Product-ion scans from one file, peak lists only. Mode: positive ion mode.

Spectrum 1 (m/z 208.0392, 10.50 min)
[84.960:100]
[143.997:49]

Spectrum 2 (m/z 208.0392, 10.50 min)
[84.960:100]
[202.962:81]

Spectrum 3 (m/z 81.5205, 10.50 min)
[56.965:100]
[67.510:20]
[76.515:8]

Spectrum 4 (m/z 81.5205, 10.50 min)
[56.965:100]
[67.510:20]
[76.515:10]

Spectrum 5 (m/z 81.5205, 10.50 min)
[56.965:100]
[67.510:20]
[76.515:11]

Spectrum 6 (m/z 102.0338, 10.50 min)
[56.965:100]
[79.018:52]
[88.023:31]
[70.013:9]

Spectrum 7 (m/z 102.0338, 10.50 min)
[56.965:100]
[79.018:43]
[88.023:27]
[70.013:10]

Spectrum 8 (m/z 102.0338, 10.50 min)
[56.965:100]
[79.018:49]
[88.023:32]

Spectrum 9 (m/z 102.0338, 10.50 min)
[56.965:100]
[79.018:43]
[88.023:28]
[97.008:19]

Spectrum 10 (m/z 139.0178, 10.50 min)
[102.034:100]
[125.986:13]
[139.018:8]
[97.991:6]
[104.030:3]

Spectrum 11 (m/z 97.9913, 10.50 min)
[56.965:100]
[72.937:8]
[56.942:5]

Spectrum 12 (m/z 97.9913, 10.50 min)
[56.965:100]
[72.937:8]
[56.942:6]

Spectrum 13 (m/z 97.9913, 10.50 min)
[56.965:100]
[87.004:8]
[72.937:8]

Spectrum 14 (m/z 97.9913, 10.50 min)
[56.965:100]
[72.937:23]
[56.942:16]
[90.948:8]

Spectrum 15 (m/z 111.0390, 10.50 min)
[111.039:100]
[97.991:71]

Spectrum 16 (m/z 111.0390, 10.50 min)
[88.004:100]
[97.010:66]
[99.512:12]

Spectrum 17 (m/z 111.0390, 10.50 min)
[88.004:100]
[97.010:68]
[99.512:12]

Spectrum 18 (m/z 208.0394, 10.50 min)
[84.960:100]
[143.997:52]
[115.964:31]

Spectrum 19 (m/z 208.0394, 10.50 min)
[84.960:100]
[143.997:42]

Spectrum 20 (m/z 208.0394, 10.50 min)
[84.960:100]
[202.962:91]

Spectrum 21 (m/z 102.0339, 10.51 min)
[56.965:100]
[79.018:48]
[88.023:27]
[70.013:10]

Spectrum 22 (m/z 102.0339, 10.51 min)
[56.965:100]
[79.018:42]
[88.023:24]
[70.013:8]

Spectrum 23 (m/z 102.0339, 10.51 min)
[56.965:100]
[79.018:53]
[87.068:50]
[59.073:41]
[58.065:37]
[88.023:26]
[97.008:26]

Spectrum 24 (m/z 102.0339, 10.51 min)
[56.965:100]
[79.018:45]
[88.023:25]

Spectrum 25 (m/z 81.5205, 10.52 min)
[56.965:100]
[67.510:19]
[76.515:11]

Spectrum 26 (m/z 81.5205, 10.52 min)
[56.965:100]
[67.510:20]
[76.515:12]

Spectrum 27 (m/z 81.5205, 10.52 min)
[56.965:100]
[67.510:18]
[76.515:9]

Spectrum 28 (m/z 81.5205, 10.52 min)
[56.965:100]
[67.510:18]
[76.515:10]

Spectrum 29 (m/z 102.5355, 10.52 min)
[56.965:100]
[79.018:35]
[88.023:21]

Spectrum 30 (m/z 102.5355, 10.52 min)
[56.965:100]
[79.018:30]

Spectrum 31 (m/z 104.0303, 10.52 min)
[60.081:100]
[62.929:22]

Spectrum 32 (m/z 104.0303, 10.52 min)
[97.008:100]
[60.081:63]
[62.929:39]

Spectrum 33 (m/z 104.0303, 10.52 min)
[97.008:100]
[78.997:21]

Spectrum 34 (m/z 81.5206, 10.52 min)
[56.965:100]
[67.510:22]
[76.515:11]
[58.505:5]

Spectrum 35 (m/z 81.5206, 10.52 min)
[56.965:100]
[67.510:19]
[76.515:10]

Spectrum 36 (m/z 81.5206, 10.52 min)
[56.965:100]
[67.510:18]
[76.515:11]

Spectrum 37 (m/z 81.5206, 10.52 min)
[56.965:100]
[67.510:19]
[76.515:9]

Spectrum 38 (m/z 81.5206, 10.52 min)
[56.965:100]
[67.510:21]
[76.515:11]

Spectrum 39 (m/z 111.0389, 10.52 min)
[88.004:100]
[97.010:56]
[78.999:4]
[106.015:3]

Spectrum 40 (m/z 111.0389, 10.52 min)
[88.004:100]
[97.010:61]
[99.512:14]

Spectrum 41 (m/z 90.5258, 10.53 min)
[56.965:100]
[67.510:26]

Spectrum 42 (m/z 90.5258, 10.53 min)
[56.965:100]

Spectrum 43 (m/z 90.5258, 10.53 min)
[56.965:100]

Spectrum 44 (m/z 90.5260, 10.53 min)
[90.526:100]
[81.521:71]
[83.517:2]

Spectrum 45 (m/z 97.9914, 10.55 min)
[56.965:100]
[72.937:6]
[56.942:5]

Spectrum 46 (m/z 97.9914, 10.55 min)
[56.965:100]
[72.937:7]
[56.942:5]

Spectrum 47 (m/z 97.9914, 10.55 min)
[56.965:100]
[72.937:22]
[56.942:17]
[90.948:8]

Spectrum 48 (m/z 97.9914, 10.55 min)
[56.965:100]
[72.937:7]

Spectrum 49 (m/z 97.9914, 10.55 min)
[56.965:100]
[87.004:11]
[72.937:6]

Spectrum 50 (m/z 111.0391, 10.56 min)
[88.004:100]
[97.010:70]
[99.512:13]

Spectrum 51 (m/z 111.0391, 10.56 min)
[88.004:100]
[97.010:73]
[99.512:15]
